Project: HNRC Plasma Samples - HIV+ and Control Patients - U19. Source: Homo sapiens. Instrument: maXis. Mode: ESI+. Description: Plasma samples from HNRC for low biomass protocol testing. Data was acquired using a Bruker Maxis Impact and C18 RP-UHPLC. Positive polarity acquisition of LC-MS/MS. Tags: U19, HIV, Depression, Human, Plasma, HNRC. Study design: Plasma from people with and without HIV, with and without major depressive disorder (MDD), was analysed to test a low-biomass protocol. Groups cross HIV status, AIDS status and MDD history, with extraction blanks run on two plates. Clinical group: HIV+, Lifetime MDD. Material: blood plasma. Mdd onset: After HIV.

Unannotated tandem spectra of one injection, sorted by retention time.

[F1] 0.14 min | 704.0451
[392.062, 52]; [553.792, 49]; [602.018, 92]; [644.012, 999]; [645.016, 218]

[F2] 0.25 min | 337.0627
[103.985, 57]; [120.003, 47]; [132.003, 568]; [138.054, 150]; [146.020, 536]; [147.023, 45]; [159.028, 34]; [160.037, 93]; [164.031, 76]; [175.047, 268]; [176.051, 32]; [178.009, 280]; [182.043, 64]; [189.063, 86]; [203.078, 368]; [204.025, 781]; [205.029, 35]; [217.057, 119]; [221.052, 130]; [221.089, 66]; [233.051, 196]; [235.067, 92]; [247.065, 62]; [261.049, 127]; [279.058, 620]; [280.059, 73]; [293.072, 34]; [337.063, 999]

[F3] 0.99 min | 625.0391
[477.990, 44]; [540.007, 122]; [558.017, 42]; [622.029, 999]; [623.032, 187]

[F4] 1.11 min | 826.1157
[188.071, 311]; [189.075, 45]; [205.098, 119]; [622.030, 999]; [623.033, 159]

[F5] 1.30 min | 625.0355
[477.990, 43]; [540.006, 111]; [622.029, 999]; [623.031, 197]

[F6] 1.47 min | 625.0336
[477.990, 52]; [540.007, 135]; [558.018, 43]; [622.029, 999]; [623.032, 194]

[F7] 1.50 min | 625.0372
[477.990, 42]; [540.007, 113]; [622.029, 999]; [623.032, 191]

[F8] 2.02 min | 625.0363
[477.990, 46]; [540.007, 126]; [622.029, 999]; [623.032, 201]

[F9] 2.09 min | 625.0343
[477.991, 45]; [540.006, 120]; [622.029, 999]; [623.032, 195]

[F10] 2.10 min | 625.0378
[477.991, 45]; [540.007, 120]; [558.018, 42]; [622.029, 999]; [623.032, 190]

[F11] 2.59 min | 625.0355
[477.991, 42]; [540.007, 117]; [622.029, 999]; [623.032, 191]

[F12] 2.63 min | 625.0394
[477.990, 47]; [540.007, 118]; [622.029, 999]; [623.032, 195]

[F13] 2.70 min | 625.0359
[477.990, 51]; [540.006, 123]; [622.029, 999]; [623.031, 189]

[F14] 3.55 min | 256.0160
[123.000, 49]; [140.012, 20]; [151.019, 52]; [154.014, 20]; [158.956, 53]; [158.976, 72]; [160.974, 21]; [165.025, 37]; [166.031, 85]; [168.025, 34]; [171.970, 31]; [172.965, 24]; [173.969, 39]; [173.990, 28]; [175.985, 24]; [183.973, 33]; [185.972, 44]; [185.991, 38]; [186.985, 31]; [188.979, 75]; [210.983, 105]; [212.982, 77]; [213.978, 24]; [215.989, 20]; [220.037, 33]; [229.003, 22]; [256.016, 999]

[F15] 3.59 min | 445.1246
[198.092, 999]; [199.096, 154]; [241.099, 296]; [242.103, 61]; [269.095, 319]; [270.097, 58]

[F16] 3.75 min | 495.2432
[437.236, 313]; [439.241, 50]; [495.240, 999]

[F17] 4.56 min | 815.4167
[110.072, 235]; [175.121, 183]; [197.109, 60]; [225.100, 154]; [294.122, 62]; [304.107, 80]; [312.133, 108]; [317.148, 61]; [322.117, 324]; [323.115, 65]; [340.128, 409]; [399.164, 96]; [401.287, 79]; [409.148, 200]; [411.155, 59]; [427.162, 349]; [522.234, 238]; [523.236, 69]; [540.243, 176]; [641.280, 105]; [641.326, 60]; [705.891, 88]; [714.387, 135]; [714.883, 160]; [774.455, 93]; [806.408, 187]; [806.920, 64]; [815.415, 999]

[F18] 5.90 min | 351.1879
[110.061, 63]; [144.102, 191]; [156.085, 59]; [161.133, 48]; [167.076, 50]; [168.081, 999]; [169.087, 177]; [170.094, 50]; [195.096, 42]; [287.143, 44]

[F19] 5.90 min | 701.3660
[167.075, 71]; [168.082, 999]; [169.085, 102]; [333.178, 58]; [623.026, 49]; [644.013, 249]; [701.361, 169]

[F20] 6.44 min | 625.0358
[477.990, 47]; [540.006, 125]; [558.016, 42]; [622.029, 999]; [623.031, 198]

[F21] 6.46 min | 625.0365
[477.990, 41]; [540.007, 116]; [622.029, 999]; [623.031, 189]

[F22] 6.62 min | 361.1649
[98.006, 478]; [117.070, 66]; [120.081, 46]; [140.054, 999]; [141.057, 84]; [142.049, 58]; [171.096, 165]; [197.076, 373]; [198.079, 44]; [250.160, 201]; [268.150, 80]

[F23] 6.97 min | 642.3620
[122.063, 101]; [140.071, 147]; [152.073, 290]; [170.084, 68]; [188.092, 371]; [206.106, 71]; [234.882, 56]; [276.057, 52]; [294.076, 82]; [339.290, 999]; [340.294, 350]; [341.294, 51]; [540.307, 225]; [547.114, 51]; [558.322, 350]; [559.325, 119]; [588.338, 80]; [606.342, 54]

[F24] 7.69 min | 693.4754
[80.949, 56]; [319.235, 40]; [622.036, 36]; [631.180, 37]; [693.476, 999]

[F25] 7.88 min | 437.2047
[93.069, 36]; [98.983, 48]; [149.018, 38]; [155.011, 138]; [180.961, 35]; [437.206, 999]

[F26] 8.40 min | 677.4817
[240.142, 35]; [331.218, 28]; [349.216, 45]; [350.260, 164]; [350.759, 75]; [351.229, 142]; [353.269, 190]; [354.276, 31]; [367.201, 60]; [373.212, 33]; [677.478, 999]

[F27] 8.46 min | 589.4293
[181.087, 32]; [393.974, 33]; [558.023, 69]; [559.017, 26]; [586.050, 43]; [587.300, 29]; [589.430, 999]

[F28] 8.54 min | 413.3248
[209.085, 35]; [319.195, 91]; [337.205, 154]; [338.206, 50]; [413.324, 999]

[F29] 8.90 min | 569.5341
[95.085, 45]; [225.076, 40]; [239.241, 45]; [299.221, 37]; [317.250, 136]; [331.322, 56]; [535.334, 168]; [552.523, 63]; [553.511, 35]; [567.323, 35]; [569.532, 999]

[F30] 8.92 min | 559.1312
[80.949, 13]; [142.123, 14]; [195.100, 14]; [209.031, 28]; [223.065, 64]; [224.064, 52]; [225.060, 62]; [226.047, 38]; [227.045, 29]; [228.943, 13]; [283.056, 21]; [283.192, 14]; [285.004, 15]; [286.010, 17]; [287.008, 46]; [299.065, 30]; [300.067, 45]; [301.060, 66]; [301.210, 24]; [302.065, 16]; [355.070, 29]; [356.072, 31]; [357.070, 89]; [358.069, 55]; [359.065, 16]; [373.106, 14]; [559.132, 999]

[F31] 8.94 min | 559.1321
[144.079, 18]; [223.063, 82]; [224.065, 28]; [225.046, 63]; [226.046, 26]; [227.049, 28]; [246.951, 18]; [268.995, 31]; [281.050, 21]; [285.008, 25]; [286.011, 26]; [287.009, 45]; [299.066, 27]; [300.064, 25]; [301.062, 56]; [302.060, 16]; [351.236, 23]; [356.071, 70]; [357.070, 103]; [358.070, 32]; [423.247, 28]; [557.381, 26]; [559.131, 999]

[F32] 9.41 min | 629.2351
[331.105, 999]; [332.107, 159]; [333.108, 58]; [343.104, 331]

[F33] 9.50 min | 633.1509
[73.046, 20]; [223.065, 69]; [224.065, 18]; [225.062, 70]; [226.042, 16]; [227.044, 26]; [268.994, 16]; [281.052, 19]; [283.049, 18]; [285.010, 60]; [286.010, 21]; [287.009, 57]; [299.063, 56]; [300.063, 41]; [301.061, 48]; [302.066, 18]; [355.071, 75]; [356.073, 73]; [357.068, 162]; [358.070, 37]; [359.071, 23]; [360.031, 14]; [361.029, 40]; [371.105, 20]; [372.103, 15]; [373.098, 50]; [431.088, 16]; [633.151, 999]

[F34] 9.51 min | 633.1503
[167.057, 16]; [223.065, 65]; [224.065, 59]; [225.062, 30]; [226.049, 16]; [227.044, 30]; [266.997, 16]; [268.001, 18]; [281.049, 18]; [283.049, 18]; [285.010, 56]; [286.009, 35]; [287.006, 29]; [288.016, 16]; [299.062, 78]; [300.064, 63]; [301.060, 78]; [355.071, 95]; [356.072, 61]; [357.070, 162]; [358.070, 36]; [359.040, 22]; [361.029, 51]; [373.098, 32]; [374.097, 17]; [431.086, 23]; [432.089, 18]; [633.150, 999]

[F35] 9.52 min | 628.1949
[73.047, 57]; [149.046, 104]; [223.065, 464]; [224.065, 138]; [225.044, 235]; [226.043, 53]; [266.998, 106]; [281.049, 112]; [282.051, 44]; [285.011, 403]; [286.010, 81]; [297.083, 45]; [299.064, 419]; [300.062, 67]; [301.059, 85]; [303.024, 52]; [331.104, 67]; [341.017, 72]; [355.072, 999]; [356.071, 335]; [357.070, 160]; [359.030, 212]; [360.027, 82]; [371.103, 186]; [373.092, 107]; [429.095, 95]; [431.089, 84]; [625.033, 61]

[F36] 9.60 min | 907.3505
[287.132, 9]; [401.263, 14]; [402.265, 8]; [690.255, 14]; [887.368, 9]; [907.349, 999]

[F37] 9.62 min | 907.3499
[515.199, 8]; [886.368, 16]; [887.370, 9]; [907.349, 999]

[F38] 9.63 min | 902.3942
[119.084, 461]; [767.300, 340]; [768.299, 242]; [807.332, 137]; [885.366, 999]; [886.369, 698]; [887.358, 257]

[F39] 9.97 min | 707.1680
[149.049, 17]; [223.064, 66]; [225.046, 25]; [268.999, 16]; [281.060, 18]; [282.055, 29]; [283.047, 16]; [285.009, 18]; [286.008, 31]; [287.010, 44]; [299.061, 33]; [300.060, 47]; [301.062, 50]; [341.022, 14]; [355.070, 79]; [356.075, 59]; [357.069, 102]; [358.068, 36]; [359.031, 36]; [360.031, 29]; [361.026, 45]; [371.101, 26]; [373.101, 43]; [429.093, 16]; [430.092, 24]; [431.088, 40]; [447.120, 20]; [707.170, 999]

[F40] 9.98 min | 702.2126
[73.048, 63]; [149.046, 94]; [167.056, 45]; [223.065, 403]; [224.065, 54]; [225.046, 110]; [267.001, 66]; [281.054, 133]; [285.010, 201]; [286.013, 45]; [297.083, 60]; [299.062, 331]; [300.064, 98]; [301.060, 44]; [341.018, 120]; [355.071, 999]; [356.074, 240]; [357.070, 174]; [359.029, 341]; [360.030, 132]; [361.028, 68]; [371.101, 279]; [372.104, 93]; [373.100, 80]; [429.090, 215]; [430.089, 81]; [431.089, 71]; [445.117, 49]

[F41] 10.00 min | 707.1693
[73.046, 31]; [167.056, 23]; [223.065, 71]; [224.064, 30]; [225.062, 30]; [269.000, 20]; [285.011, 62]; [286.010, 18]; [287.009, 38]; [299.063, 66]; [300.063, 45]; [301.062, 53]; [302.064, 26]; [355.072, 79]; [356.070, 73]; [357.069, 121]; [358.067, 38]; [359.031, 30]; [360.026, 26]; [361.027, 76]; [371.102, 30]; [372.103, 23]; [373.099, 31]; [429.094, 18]; [430.093, 22]; [431.088, 31]; [447.118, 20]; [707.168, 999]

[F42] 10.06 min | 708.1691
[299.068, 85]; [356.072, 88]; [357.075, 82]; [705.440, 61]; [708.170, 999]

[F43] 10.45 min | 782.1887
[223.066, 37]; [224.067, 27]; [225.059, 23]; [227.044, 19]; [283.050, 20]; [285.010, 32]; [286.012, 25]; [287.012, 38]; [299.066, 61]; [300.064, 51]; [301.062, 35]; [342.776, 18]; [355.070, 87]; [356.072, 75]; [357.071, 136]; [358.070, 62]; [359.033, 34]; [359.066, 22]; [361.028, 50]; [371.101, 55]; [372.100, 29]; [373.101, 32]; [374.099, 29]; [375.087, 28]; [429.091, 19]; [430.088, 23]; [431.086, 22]; [782.189, 999]

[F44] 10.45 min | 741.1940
[73.046, 88]; [147.067, 149]; [149.046, 289]; [164.922, 57]; [167.055, 334]; [221.087, 102]; [225.044, 164]; [239.096, 203]; [281.053, 289]; [285.010, 114]; [299.063, 999]; [300.065, 200]; [301.062, 107]; [341.024, 126]; [343.013, 56]; [344.977, 156]; [345.981, 50]; [355.071, 189]; [356.074, 89]; [359.029, 532]; [360.030, 116]; [361.031, 127]; [415.038, 258]; [416.046, 62]; [417.036, 73]; [429.094, 84]; [430.085, 75]; [503.110, 90]

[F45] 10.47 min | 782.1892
[223.063, 72]; [224.063, 27]; [225.061, 54]; [227.046, 23]; [239.098, 25]; [284.813, 29]; [285.016, 24]; [286.017, 45]; [287.012, 50]; [299.062, 71]; [300.059, 33]; [301.063, 119]; [355.073, 110]; [356.072, 108]; [357.065, 103]; [358.068, 87]; [359.036, 44]; [360.031, 51]; [361.032, 68]; [362.033, 45]; [372.106, 24]; [373.102, 41]; [374.101, 27]; [375.102, 24]; [429.088, 28]; [430.092, 35]; [433.085, 25]; [782.188, 999]

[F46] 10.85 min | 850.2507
[73.047, 40]; [149.046, 44]; [167.057, 80]; [223.064, 216]; [225.043, 45]; [239.097, 46]; [281.053, 128]; [285.012, 183]; [297.082, 87]; [299.062, 316]; [300.062, 89]; [341.019, 85]; [355.071, 999]; [356.072, 304]; [357.070, 212]; [359.029, 296]; [360.031, 125]; [361.026, 47]; [371.102, 384]; [372.104, 125]; [373.094, 74]; [429.087, 274]; [430.090, 112]; [431.089, 68]; [445.121, 110]; [446.122, 61]

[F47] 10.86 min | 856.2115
[223.064, 312]; [224.066, 101]; [225.063, 155]; [285.011, 160]; [286.010, 121]; [287.009, 113]; [299.064, 372]; [300.064, 138]; [301.063, 293]; [343.015, 98]; [355.071, 718]; [356.073, 700]; [357.068, 921]; [358.071, 369]; [359.030, 301]; [359.069, 130]; [360.030, 246]; [361.027, 305]; [371.100, 233]; [372.101, 224]; [373.099, 300]; [374.100, 99]; [430.091, 153]; [431.090, 197]; [432.092, 117]; [446.125, 106]; [447.122, 107]; [856.205, 999]

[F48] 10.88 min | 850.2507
[149.046, 54]; [167.057, 43]; [223.065, 229]; [225.046, 65]; [239.097, 49]; [267.000, 46]; [281.053, 118]; [285.011, 174]; [297.085, 82]; [299.063, 337]; [300.065, 90]; [341.019, 97]; [355.071, 999]; [356.073, 331]; [357.069, 184]; [358.069, 51]; [359.029, 312]; [360.030, 92]; [361.027, 58]; [371.102, 369]; [372.103, 112]; [373.093, 72]; [415.040, 41]; [429.090, 230]; [430.091, 90]; [431.088, 45]; [445.120, 98]; [446.122, 44]

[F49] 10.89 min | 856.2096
[223.063, 258]; [224.065, 140]; [285.013, 246]; [286.008, 111]; [287.007, 136]; [297.083, 109]; [299.065, 322]; [300.065, 178]; [301.061, 328]; [343.015, 128]; [355.072, 789]; [356.072, 799]; [357.069, 999]; [358.068, 414]; [359.029, 229]; [359.066, 201]; [360.031, 193]; [361.030, 263]; [362.027, 158]; [371.105, 281]; [372.103, 284]; [373.100, 308]; [374.098, 153]; [429.088, 184]; [430.095, 162]; [431.089, 181]; [432.089, 161]; [856.205, 938]

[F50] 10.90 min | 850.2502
[73.047, 51]; [167.056, 46]; [223.064, 215]; [225.043, 66]; [239.095, 48]; [281.052, 127]; [285.010, 183]; [286.013, 44]; [297.083, 86]; [299.063, 345]; [300.065, 93]; [301.062, 51]; [341.019, 102]; [355.071, 999]; [356.071, 348]; [357.068, 185]; [358.071, 53]; [359.029, 346]; [360.029, 101]; [371.102, 368]; [372.103, 114]; [373.095, 71]; [415.039, 49]; [429.090, 259]; [430.089, 90]; [431.086, 71]; [445.119, 97]; [446.123, 48]

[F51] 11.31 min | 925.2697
[149.045, 52]; [167.057, 55]; [223.064, 192]; [224.067, 56]; [225.045, 51]; [267.000, 63]; [281.054, 104]; [285.010, 154]; [297.086, 74]; [299.063, 314]; [300.064, 64]; [301.061, 53]; [341.018, 131]; [355.071, 999]; [356.072, 329]; [357.069, 252]; [358.072, 49]; [359.030, 361]; [360.029, 117]; [361.027, 73]; [371.102, 453]; [372.102, 165]; [373.097, 90]; [429.089, 335]; [430.091, 134]; [431.088, 90]; [445.122, 150]; [446.121, 57]
